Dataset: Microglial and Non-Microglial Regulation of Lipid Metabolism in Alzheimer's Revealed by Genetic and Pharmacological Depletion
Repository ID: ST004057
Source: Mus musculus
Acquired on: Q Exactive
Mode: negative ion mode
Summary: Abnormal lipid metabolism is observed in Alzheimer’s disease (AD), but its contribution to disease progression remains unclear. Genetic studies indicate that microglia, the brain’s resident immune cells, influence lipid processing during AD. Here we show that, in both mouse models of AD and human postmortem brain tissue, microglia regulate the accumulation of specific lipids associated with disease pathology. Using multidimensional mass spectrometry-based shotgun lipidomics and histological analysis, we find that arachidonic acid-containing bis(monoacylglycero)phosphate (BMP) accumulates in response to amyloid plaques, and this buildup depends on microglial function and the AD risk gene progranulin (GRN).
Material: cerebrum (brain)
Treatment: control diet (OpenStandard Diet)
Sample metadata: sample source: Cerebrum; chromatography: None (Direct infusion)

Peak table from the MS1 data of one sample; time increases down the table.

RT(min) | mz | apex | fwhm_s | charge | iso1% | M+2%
1.65 | 573.328 | 2.7e4 | 3 | 1 | 30 | -
1.65 | 746.511 | 2.7e4 | 3 | - | - | -
1.65 | 774.939 | 2.6e4 | 3 | - | - | -
1.65 | 840.933 | 2.6e4 | 3 | 1 | 58 | -
1.65 | 611.095 | 2.6e4 | 3 | - | - | -
1.65 | 557.335 | 2.6e4 | 3 | - | - | -
1.65 | 887.477 | 2.6e4 | 3 | 1 | 54 | -
1.65 | 726.439 | 2.6e4 | 3 | - | - | -
1.65 | 709.370 | 2.5e4 | 3 | - | - | -
1.65 | 585.397 | 2.5e4 | 3 | - | - | -
1.65 | 934.941 | 2.5e4 | 3 | - | - | -
1.65 | 771.393 | 2.4e4 | 4 | - | - | -
1.65 | 724.484 | 2.4e4 | 3 | 2 | 82 | -
1.65 | 814.560 | 2.4e4 | 3 | 1 | 52 | -
1.65 | 909.548 | 2.4e4 | 4 | 1 | 59 | -
1.65 | 672.880 | 2.4e4 | 3 | - | - | -
1.65 | 784.549 | 2.3e4 | 3 | 1 | 44 | -
1.65 | 976.929 | 2.3e4 | 3 | - | - | -
1.65 | 718.465 | 2.3e4 | 3 | - | - | -
1.65 | 834.948 | 2.3e4 | 3 | - | - | -
1.65 | 650.402 | 2.3e4 | 4 | - | - | -
1.65 | 824.938 | 2.2e4 | 4 | - | - | -
1.65 | 668.963 | 2.2e4 | 3 | - | - | -
1.65 | 663.423 | 2.2e4 | 3 | - | - | -
1.65 | 634.947 | 2.2e4 | 3 | - | - | -
1.65 | 606.888 | 2.2e4 | 3 | - | - | -
1.65 | 747.478 | 2.1e4 | 3 | 2 | 85 | -
1.65 | 810.944 | 2.1e4 | 3 | - | - | -
1.65 | 576.447 | 2.1e4 | 3 | - | - | -
1.65 | 658.939 | 2.1e4 | 3 | - | - | -
1.65 | 741.383 | 2.1e4 | 3 | - | - | -
1.65 | 808.512 | 2.1e4 | 3 | 1 | 69 | -
1.65 | 970.938 | 2.1e4 | 3 | - | - | -
1.65 | 938.832 | 2.0e4 | 3 | - | - | -
1.65 | 863.564 | 2.0e4 | 3 | 1 | 53 | -
1.65 | 925.924 | 2.0e4 | 4 | - | - | -
1.65 | 622.957 | 2.0e4 | 3 | - | - | -
1.65 | 613.953 | 2.0e4 | 3 | - | - | -
1.65 | 769.501 | 2.0e4 | 3 | - | - | -
1.65 | 906.925 | 2.0e4 | 3 | - | - | -
1.65 | 968.942 | 2.0e4 | 4 | - | - | -
1.65 | 748.987 | 1.9e4 | 4 | 2 | 133 | -
1.65 | 628.910 | 1.9e4 | 4 | - | - | -
1.65 | 922.919 | 1.9e4 | 3 | - | - | -
1.65 | 563.956 | 1.9e4 | 3 | - | - | -
1.65 | 615.377 | 1.9e4 | 3 | - | - | -
1.65 | 673.393 | 1.8e4 | 3 | - | - | -
1.65 | 670.958 | 1.8e4 | 3 | - | - | -
1.65 | 565.519 | 1.8e4 | 3 | - | - | -
1.65 | 577.454 | 1.7e4 | 3 | - | - | -
1.65 | 702.963 | 1.7e4 | 3 | 3 | 186 | -
1.65 | 578.913 | 1.7e4 | 4 | - | - | -
1.65 | 998.649 | 1.7e4 | 4 | - | - | -
1.65 | 700.938 | 1.7e4 | 3 | - | - | -
1.65 | 990.923 | 1.7e4 | 3 | - | - | -
1.65 | 571.382 | 1.7e4 | 4 | - | - | -
1.65 | 568.451 | 1.7e4 | 3 | - | - | -
1.65 | 572.960 | 1.7e4 | 3 | - | - | -
1.65 | 588.955 | 1.6e4 | 3 | - | - | -
1.65 | 788.941 | 1.6e4 | 3 | - | - | -
1.65 | 717.940 | 1.6e4 | 3 | - | - | -
1.65 | 780.949 | 1.6e4 | 4 | - | - | -
1.65 | 958.767 | 1.6e4 | 4 | - | - | -
1.65 | 601.361 | 1.6e4 | 3 | - | - | -
1.65 | 595.914 | 1.6e4 | 3 | - | - | -
1.65 | 704.959 | 1.6e4 | 3 | - | - | -
1.65 | 567.534 | 1.6e4 | 3 | - | - | -
1.65 | 822.927 | 1.5e4 | 4 | - | - | -
1.65 | 804.953 | 1.5e4 | 3 | - | - | -
1.65 | 606.945 | 1.5e4 | 3 | - | - | -
1.65 | 558.248 | 1.5e4 | 3 | - | - | -
1.65 | 581.514 | 1.5e4 | 4 | - | - | -
1.65 | 617.356 | 1.5e4 | 3 | - | - | -
1.65 | 550.948 | 1.5e4 | 3 | - | - | -
1.65 | 806.530 | 1.5e4 | 3 | - | - | -
1.65 | 826.433 | 1.5e4 | 3 | - | - | -
1.65 | 642.449 | 1.4e4 | 4 | - | - | -
1.65 | 943.540 | 1.4e4 | 4 | - | - | -
1.65 | 600.295 | 1.4e4 | 3 | - | - | -
1.65 | 772.527 | 1.4e4 | 3 | - | - | -
1.65 | 711.902 | 1.4e4 | 3 | - | - | -
1.65 | 625.448 | 1.3e4 | 4 | - | - | -
1.65 | 722.951 | 1.3e4 | 3 | - | - | -
1.65 | 585.452 | 1.3e4 | 3 | - | - | -
1.65 | 653.300 | 1.3e4 | 3 | - | - | -
1.65 | 941.919 | 1.3e4 | 4 | - | - | -
1.65 | 665.439 | 1.3e4 | 3 | - | - | -
1.65 | 721.336 | 1.3e4 | 4 | - | - | -
1.65 | 876.429 | 1.3e4 | 4 | - | - | -
1.65 | 794.948 | 1.3e4 | 3 | - | - | -
1.65 | 646.954 | 1.3e4 | 3 | - | - | -
1.65 | 618.448 | 1.2e4 | 4 | - | - | -
1.65 | 809.432 | 1.2e4 | 4 | 2 | 144 | -
1.65 | 638.951 | 1.2e4 | 3 | - | - | -
1.65 | 802.957 | 1.2e4 | 4 | - | - | -
1.65 | 553.279 | 1.2e4 | 4 | - | - | -
1.65 | 902.933 | 1.2e4 | 3 | - | - | -
1.65 | 585.363 | 1.2e4 | 3 | - | - | -
1.65 | 858.775 | 1.2e4 | 4 | - | - | -
1.65 | 782.433 | 1.2e4 | 4 | - | - | -
1.65 | 738.945 | 1.2e4 | 4 | - | - | -
1.65 | 730.952 | 1.2e4 | 4 | - | - | -
1.65 | 692.445 | 1.2e4 | 4 | - | - | -
1.65 | 734.954 | 1.2e4 | 3 | 2 | 122 | -
1.65 | 811.897 | 1.2e4 | 4 | - | - | -
1.65 | 800.542 | 1.2e4 | 4 | - | - | -
1.65 | 672.954 | 1.2e4 | 3 | - | - | -
1.65 | 596.958 | 1.2e4 | 4 | - | - | -
1.65 | 760.486 | 1.1e4 | 3 | 2 | 120 | -
1.65 | 842.589 | 1.1e4 | 4 | - | - | -
1.65 | 553.968 | 1.1e4 | 4 | - | - | -
1.65 | 924.766 | 1.1e4 | 4 | - | - | -
1.65 | 972.916 | 1.1e4 | 4 | - | - | -
1.65 | 652.855 | 1.1e4 | 3 | - | - | -
1.65 | 739.381 | 1.1e4 | 4 | - | - | -
1.65 | 556.948 | 1.1e4 | 3 | - | - | -
1.65 | 653.962 | 1.1e4 | 3 | - | - | -
1.65 | 723.477 | 1.1e4 | 3 | 2 | 105 | -
1.65 | 604.966 | 1.1e4 | 4 | - | - | -
1.65 | 784.987 | 1.1e4 | 4 | - | - | -
1.65 | 744.952 | 1.1e4 | 3 | - | - | -
1.65 | 581.458 | 1.0e4 | 4 | - | - | -
1.65 | 965.850 | 1.0e4 | 3 | - | - | -
1.65 | 563.119 | 1.0e4 | 4 | - | - | -
1.65 | 753.955 | 1.0e4 | 3 | - | - | -
1.65 | 566.969 | 1.0e4 | 4 | - | - | -
1.65 | 620.961 | 9.8e3 | 4 | - | - | -
1.65 | 586.863 | 9.8e3 | 3 | - | - | -
1.65 | 556.965 | 9.5e3 | 4 | - | - | -
1.65 | 872.924 | 9.5e3 | 3 | - | - | -
1.65 | 713.947 | 9.4e3 | 4 | - | - | -
1.65 | 606.963 | 8.9e3 | 5 | - | - | -
1.65 | 852.574 | 8.7e3 | 3 | - | - | -
1.76 | 615.003 | 1.2e3 | 8 | - | - | -
1.76 | 614.995 | 1.1e3 | 7 | - | - | -
1.76 | 615.012 | 1.1e3 | 9 | - | - | -
1.76 | 615.023 | 9.0e2 | 9 | - | - | -
1.79 | 615.032 | 8.0e2 | 8 | - | - | -
1.80 | 614.976 | 8.6e2 | 6 | - | - | -
1.80 | 614.966 | 8.4e2 | 5 | - | - | -
1.80 | 614.986 | 7.7e2 | 8 | - | - | -
1.81 | 614.951 | 8.5e2 | 4 | - | - | -
1.84 | 614.932 | 6.5e2 | 4 | - | - | -
1.87 | 775.934 | 9.7e4 | 2 | 1 | 57 | -
1.87 | 709.943 | 9.6e4 | 2 | - | - | -
1.87 | 557.203 | 9.5e4 | 2 | - | - | -
1.87 | 943.385 | 9.4e4 | 2 | - | - | -
1.87 | 560.454 | 9.4e4 | 2 | - | - | -
1.87 | 717.294 | 8.9e4 | 2 | - | - | -
1.87 | 677.252 | 8.9e4 | 2 | - | - | -
1.87 | 681.190 | 8.8e4 | 2 | - | - | -
1.87 | 689.262 | 8.8e4 | 2 | - | - | -
1.87 | 628.286 | 8.8e4 | 2 | - | - | -
1.87 | 591.306 | 8.7e4 | 2 | - | - | -
1.87 | 768.956 | 8.4e4 | 2 | - | - | -
1.87 | 827.331 | 8.2e4 | 2 | - | - | -
1.87 | 758.933 | 8.1e4 | 2 | - | - | -
1.87 | 580.963 | 8.0e4 | 2 | - | - | -
1.87 | 956.923 | 7.9e4 | 2 | - | - | -
1.87 | 740.942 | 7.7e4 | 2 | - | - | -
1.87 | 599.215 | 7.6e4 | 2 | - | - | -
1.87 | 890.931 | 7.6e4 | 2 | - | - | -
1.87 | 710.951 | 7.3e4 | 2 | - | - | -
1.87 | 631.277 | 7.3e4 | 2 | - | - | -
1.87 | 640.948 | 7.2e4 | 2 | - | - | -
1.87 | 829.327 | 7.0e4 | 2 | - | - | -
1.87 | 687.302 | 6.8e4 | 2 | 1 | 27 | -
1.87 | 770.952 | 6.6e4 | 2 | - | - | -
1.87 | 587.217 | 6.6e4 | 2 | - | - | -
1.87 | 717.317 | 6.5e4 | 2 | - | - | -
1.87 | 647.210 | 6.5e4 | 2 | - | - | -
1.87 | 656.943 | 6.5e4 | 2 | - | - | -
1.87 | 806.933 | 6.5e4 | 2 | - | - | -
1.87 | 644.147 | 5.9e4 | 2 | - | - | -
1.87 | 941.388 | 5.7e4 | 2 | - | - | -
1.87 | 870.946 | 5.7e4 | 2 | - | - | -
1.87 | 668.963 | 5.6e4 | 2 | - | - | -
1.87 | 724.944 | 5.6e4 | 2 | - | - | -
1.87 | 659.285 | 5.6e4 | 2 | - | - | -
1.87 | 808.931 | 5.6e4 | 2 | - | - | -
1.87 | 868.950 | 5.5e4 | 2 | - | - | -
1.87 | 605.228 | 5.4e4 | 2 | - | - | -
1.87 | 825.930 | 5.4e4 | 2 | - | - | -
1.87 | 945.383 | 5.4e4 | 2 | - | - | -
1.87 | 595.177 | 5.4e4 | 2 | - | - | -
1.87 | 734.153 | 5.3e4 | 2 | - | - | -
1.87 | 791.353 | 5.3e4 | 2 | - | - | -
1.87 | 922.921 | 5.2e4 | 2 | - | - | -
1.87 | 615.246 | 5.2e4 | 2 | - | - | -
1.87 | 840.935 | 5.1e4 | 2 | - | - | -
1.87 | 645.213 | 5.1e4 | 2 | - | - | -
1.87 | 842.933 | 5.1e4 | 2 | - | - | -
1.87 | 836.943 | 5.1e4 | 2 | - | - | -
1.87 | 960.934 | 5.0e4 | 2 | - | - | -
1.87 | 635.332 | 5.0e4 | 2 | - | - | -
1.87 | 660.448 | 4.9e4 | 2 | - | - | -
1.87 | 777.309 | 4.8e4 | 2 | - | - | -
1.87 | 936.937 | 4.8e4 | 2 | - | - | -
1.87 | 934.942 | 4.7e4 | 2 | - | - | -
1.87 | 629.264 | 4.7e4 | 2 | - | - | -
1.87 | 858.927 | 4.7e4 | 2 | - | - | -
1.87 | 674.947 | 4.6e4 | 2 | - | - | -
1.87 | 834.948 | 4.6e4 | 2 | - | - | -
1.87 | 788.974 | 4.1e4 | 2 | - | - | -
1.87 | 593.304 | 4.0e4 | 2 | - | - | -
1.87 | 968.943 | 4.0e4 | 2 | - | - | -
1.87 | 906.927 | 4.0e4 | 3 | - | - | -
1.87 | 615.265 | 4.0e4 | 2 | - | - | -
1.87 | 876.935 | 3.8e4 | 2 | - | - | -
1.87 | 810.944 | 3.8e4 | 2 | - | - | -
1.87 | 578.069 | 3.8e4 | 2 | - | - | -
1.87 | 822.928 | 3.6e4 | 3 | - | - | -
1.87 | 579.279 | 3.6e4 | 3 | - | - | -
1.87 | 851.383 | 3.6e4 | 3 | - | - | -
1.87 | 702.965 | 3.6e4 | 2 | - | - | -
1.87 | 576.072 | 3.3e4 | 2 | - | - | -
1.87 | 606.888 | 3.3e4 | 2 | 3 | 98 | -
1.87 | 704.960 | 3.2e4 | 2 | - | - | -
1.87 | 970.940 | 3.2e4 | 2 | - | - | -
1.87 | 688.949 | 3.1e4 | 3 | - | - | -
1.87 | 776.437 | 3.1e4 | 2 | - | - | -
1.87 | 774.939 | 3.1e4 | 3 | - | - | -
1.87 | 578.275 | 3.0e4 | 2 | - | - | -
1.87 | 942.925 | 2.8e4 | 3 | - | - | -
1.87 | 606.173 | 2.8e4 | 2 | - | - | -
1.87 | 672.881 | 2.7e4 | 2 | - | - | -
1.87 | 895.409 | 2.6e4 | 2 | - | - | -
1.87 | 617.243 | 2.6e4 | 2 | - | - | -
1.87 | 976.929 | 2.4e4 | 3 | - | - | -
1.87 | 802.959 | 2.3e4 | 2 | - | - | -
1.87 | 794.950 | 2.3e4 | 3 | - | - | -
1.87 | 893.412 | 2.2e4 | 2 | - | - | -
1.87 | 804.955 | 2.2e4 | 3 | - | - | -
1.87 | 637.329 | 2.2e4 | 2 | - | - | -
1.87 | 818.953 | 2.1e4 | 2 | - | - | -
1.87 | 736.950 | 2.1e4 | 3 | - | - | -
1.87 | 622.958 | 2.0e4 | 3 | - | - | -
1.87 | 729.315 | 9.5e4 | 2 | 1 | 35 | 83
1.87 | 601.212 | 7.2e4 | 2 | - | - | -
1.87 | 745.327 | 7.0e4 | 2 | - | - | -
1.87 | 773.342 | 6.3e4 | 2 | - | - | -
1.87 | 743.330 | 6.0e4 | 2 | - | - | -
1.87 | 619.337 | 6.0e4 | 2 | - | - | -
1.87 | 637.312 | 5.6e4 | 2 | - | - | -
1.87 | 557.251 | 5.2e4 | 2 | - | - | -
1.87 | 569.251 | 5.0e4 | 2 | - | - | -
1.87 | 621.335 | 4.3e4 | 2 | - | - | -
1.87 | 615.228 | 3.4e4 | 2 | - | - | -
1.87 | 908.924 | 2.9e4 | 3 | - | - | -
1.87 | 593.285 | 2.6e4 | 2 | - | - | -
1.87 | 633.281 | 1.9e4 | 2 | - | - | -
1.90 | 614.463 | 2.9e4 | 3 | - | - | -
1.93 | 771.392 | 5.0e4 | 9 | 1 | 40 | -
1.93 | 721.335 | 2.2e4 | 4 | 1 | 45 | -
1.93 | 633.332 | 2.2e4 | 6 | - | - | -
1.93 | 812.442 | 2.0e4 | 3 | - | - | -
1.93 | 801.402 | 1.9e4 | 6 | - | - | -
1.93 | 859.470 | 1.6e4 | 6 | - | - | -
1.93 | 660.386 | 1.5e4 | 6 | - | - | -
1.93 | 944.541 | 1.5e4 | 6 | - | - | -
1.93 | 983.810 | 1.5e4 | 4 | - | - | -
1.93 | 913.528 | 1.4e4 | 5 | - | - | -
1.93 | 730.546 | 1.3e4 | 6 | - | - | -
1.93 | 593.128 | 1.3e4 | 5 | - | - | -
1.93 | 607.471 | 1.3e4 | 5 | - | - | -
1.93 | 704.405 | 1.3e4 | 3 | - | - | -
1.93 | 718.401 | 1.2e4 | 5 | - | - | -
1.93 | 733.413 | 1.1e4 | 3 | - | - | -
1.93 | 918.489 | 1.1e4 | 5 | - | - | -
1.93 | 809.612 | 1.1e4 | 4 | - | - | -
1.93 | 584.415 | 1.1e4 | 6 | - | - | -
1.93 | 750.934 | 1.0e4 | 5 | - | - | -
1.93 | 716.520 | 9.9e3 | 4 | - | - | -
1.93 | 719.398 | 9.8e3 | 5 | - | - | -
1.93 | 749.477 | 9.7e3 | 5 | - | - | -
1.93 | 744.551 | 8.7e3 | 3 | - | - | -
1.93 | 623.295 | 7.3e3 | 5 | - | - | -
1.93 | 598.335 | 7.1e3 | 4 | - | - | -
1.94 | 782.432 | 1.8e4 | 9 | - | - | -
1.94 | 553.278 | 1.6e4 | 6 | - | - | -
1.94 | 591.476 | 1.1e4 | 3 | - | - | -
1.94 | 812.540 | 1.9e4 | 4 | - | - | -
1.94 | 733.483 | 1.3e4 | 9 | - | - | -
1.94 | 997.825 | 1.1e4 | 5 | - | - | -
1.94 | 582.516 | 1.1e4 | 4 | - | - | -
1.94 | 742.537 | 9.9e3 | 4 | - | - | -
1.94 | 778.573 | 9.8e3 | 3 | - | - | -
1.95 | 586.322 | 7.2e3 | 6 | - | - | -
1.97 | 974.552 | 9.2e3 | 5 | - | - | -
1.98 | 678.462 | 1.1e4 | 4 | - | - | -
1.98 | 571.289 | 1.0e4 | 5 | - | - | -
1.98 | 669.456 | 9.9e3 | 4 | - | - | -
1.98 | 567.533 | 9.0e3 | 3 | - | - | -
1.98 | 575.315 | 8.2e3 | 5 | - | - | -
1.98 | 602.969 | 7.9e3 | 2 | - | - | -
1.98 | 940.925 | 7.8e3 | 5 | - | - | -
2.00 | 766.537 | 9.9e4 | 3 | - | - | -
2.00 | 608.951 | 9.1e4 | 5 | 2 | 72 | -
2.00 | 567.948 | 9.1e4 | 5 | - | - | -
2.00 | 584.949 | 7.7e4 | 4 | - | - | -
2.00 | 784.547 | 6.2e4 | 4 | 1 | 49 | -
2.00 | 746.510 | 6.1e4 | 4 | - | - | -
2.00 | 868.947 | 5.8e4 | 4 | - | - | -
2.00 | 726.437 | 5.7e4 | 4 | - | - | -
2.00 | 749.492 | 5.4e4 | 3 | 2 | 91 | -
2.00 | 735.475 | 3.4e4 | 4 | 2 | 64 | -
2.00 | 772.526 | 3.2e4 | 5 | - | - | -
2.00 | 800.542 | 3.2e4 | 3 | - | - | -
2.00 | 679.358 | 3.1e4 | 4 | - | - | -
2.00 | 822.926 | 2.8e4 | 4 | - | - | -
2.00 | 764.521 | 2.7e4 | 3 | - | - | -
2.00 | 855.499 | 2.5e4 | 6 | - | - | -
2.00 | 723.977 | 2.5e4 | 3 | - | - | -
2.00 | 782.495 | 2.5e4 | 6 | - | - | -
2.00 | 874.928 | 2.3e4 | 5 | - | - | -
2.00 | 924.765 | 2.2e4 | 4 | - | - | -
2.00 | 958.766 | 2.1e4 | 5 | - | - | -
2.00 | 645.386 | 2.0e4 | 5 | - | - | -
2.00 | 587.345 | 2.0e4 | 5 | - | - | -
2.00 | 592.452 | 1.9e4 | 4 | - | - | -
2.00 | 647.237 | 1.8e4 | 4 | - | - | -
2.00 | 728.557 | 1.8e4 | 4 | - | - | -
2.00 | 861.892 | 1.6e4 | 6 | - | - | -
2.00 | 894.887 | 1.6e4 | 5 | - | - | -
2.00 | 830.589 | 1.5e4 | 3 | - | - | -
2.01 | 818.839 | 1.0e5 | 4 | - | - | -
2.01 | 972.831 | 1.0e5 | 3 | - | - | -
2.01 | 701.510 | 9.9e4 | 4 | 1 | 53 | -
2.01 | 860.939 | 9.8e4 | 4 | - | - | -
2.01 | 820.511 | 9.5e4 | 3 | 1 | 51 | -
2.01 | 958.919 | 9.3e4 | 4 | 1 | 26 | -
2.01 | 856.927 | 9.1e4 | 3 | 1 | 41 | -
2.01 | 865.499 | 9.0e4 | 4 | 1 | 50 | -
2.01 | 560.453 | 8.9e4 | 4 | 2 | 111 | -
2.01 | 878.600 | 8.8e4 | 3 | 1 | 54 | -
2.01 | 594.961 | 8.5e4 | 3 | - | - | -
2.01 | 593.448 | 8.5e4 | 4 | - | - | -
2.01 | 703.299 | 8.1e4 | 4 | 1 | 36 | -
2.01 | 723.494 | 7.8e4 | 4 | 1 | 39 | 31
2.01 | 904.616 | 7.7e4 | 3 | 1 | 56 | -
2.01 | 794.544 | 7.7e4 | 3 | 1 | 47 | 31
2.01 | 740.940 | 7.6e4 | 4 | 1 | 69 | -
2.01 | 608.283 | 7.4e4 | 3 | - | - | -
2.01 | 565.437 | 7.3e4 | 3 | 1 | 49 | -
2.01 | 808.547 | 7.3e4 | 3 | 1 | 59 | -
2.01 | 581.422 | 7.0e4 | 3 | 1 | 42 | -
2.01 | 774.542 | 7.0e4 | 4 | 1 | 64 | -
2.01 | 816.573 | 6.8e4 | 4 | 1 | 63 | -
2.01 | 909.547 | 6.7e4 | 3 | 1 | 70 | -
2.01 | 890.929 | 6.6e4 | 3 | 1 | 41 | -
2.01 | 658.948 | 6.6e4 | 3 | - | - | -
2.01 | 770.950 | 6.2e4 | 4 | - | - | -
2.01 | 870.944 | 6.1e4 | 3 | - | - | -
2.01 | 863.563 | 6.1e4 | 3 | 1 | 49 | -
2.01 | 736.483 | 6.0e4 | 3 | 1 | 76 | -
2.01 | 724.945 | 5.7e4 | 4 | - | - | -
2.01 | 595.438 | 5.6e4 | 3 | - | - | -
2.01 | 650.401 | 5.6e4 | 3 | 1 | 38 | -
2.01 | 906.631 | 5.6e4 | 3 | - | - | -
2.01 | 875.926 | 5.6e4 | 3 | 1 | 65 | -
2.01 | 808.511 | 5.5e4 | 4 | 1 | 62 | -
2.01 | 632.328 | 5.4e4 | 9 | - | - | -
2.01 | 699.494 | 5.4e4 | 3 | 1 | 43 | -
2.01 | 908.922 | 5.4e4 | 3 | - | - | -
2.01 | 571.349 | 5.3e4 | 3 | - | - | -
2.01 | 761.491 | 5.3e4 | 3 | 2 | 69 | -
2.01 | 938.830 | 5.2e4 | 3 | - | - | -
2.01 | 663.421 | 5.2e4 | 3 | - | - | -
2.01 | 862.605 | 5.1e4 | 2 | - | - | -
2.01 | 814.558 | 5.1e4 | 3 | 1 | 51 | -
2.01 | 797.530 | 5.0e4 | 3 | - | - | -
2.01 | 567.407 | 5.0e4 | 3 | - | - | -
2.01 | 836.941 | 5.0e4 | 5 | - | - | -
2.01 | 806.495 | 5.0e4 | 4 | 1 | 66 | -
2.01 | 573.327 | 4.9e4 | 4 | - | - | -
2.01 | 769.500 | 4.9e4 | 3 | 1 | 43 | -
2.01 | 575.955 | 4.9e4 | 4 | - | - | -
2.01 | 858.468 | 4.8e4 | 5 | - | - | -
2.01 | 840.933 | 4.7e4 | 4 | - | - | -
2.01 | 724.483 | 4.6e4 | 4 | 2 | 79 | -
2.01 | 942.924 | 4.6e4 | 3 | - | - | -
2.01 | 739.379 | 4.6e4 | 3 | - | - | -
2.01 | 626.443 | 4.6e4 | 3 | - | - | -
2.01 | 806.931 | 4.6e4 | 4 | - | - | -
2.01 | 600.944 | 4.5e4 | 4 | - | - | -
2.01 | 611.093 | 4.5e4 | 3 | - | - | -
2.01 | 706.938 | 4.4e4 | 3 | - | - | -
2.01 | 886.604 | 4.4e4 | 3 | 1 | 61 | -
2.01 | 650.941 | 4.4e4 | 4 | - | - | -
2.01 | 743.438 | 4.4e4 | 4 | - | - | -
2.01 | 708.936 | 4.3e4 | 4 | - | - | -
2.01 | 830.532 | 4.2e4 | 3 | - | - | -
2.01 | 984.633 | 4.2e4 | 4 | - | - | -
2.01 | 773.531 | 4.2e4 | 3 | 1 | 78 | -
2.01 | 860.590 | 4.1e4 | 3 | - | - | -
2.01 | 827.941 | 4.1e4 | 3 | - | - | -
2.01 | 620.864 | 4.1e4 | 3 | - | - | -
2.01 | 990.922 | 4.0e4 | 3 | - | - | -
2.01 | 824.938 | 4.0e4 | 5 | - | - | -
2.01 | 998.649 | 3.9e4 | 3 | 1 | 43 | -
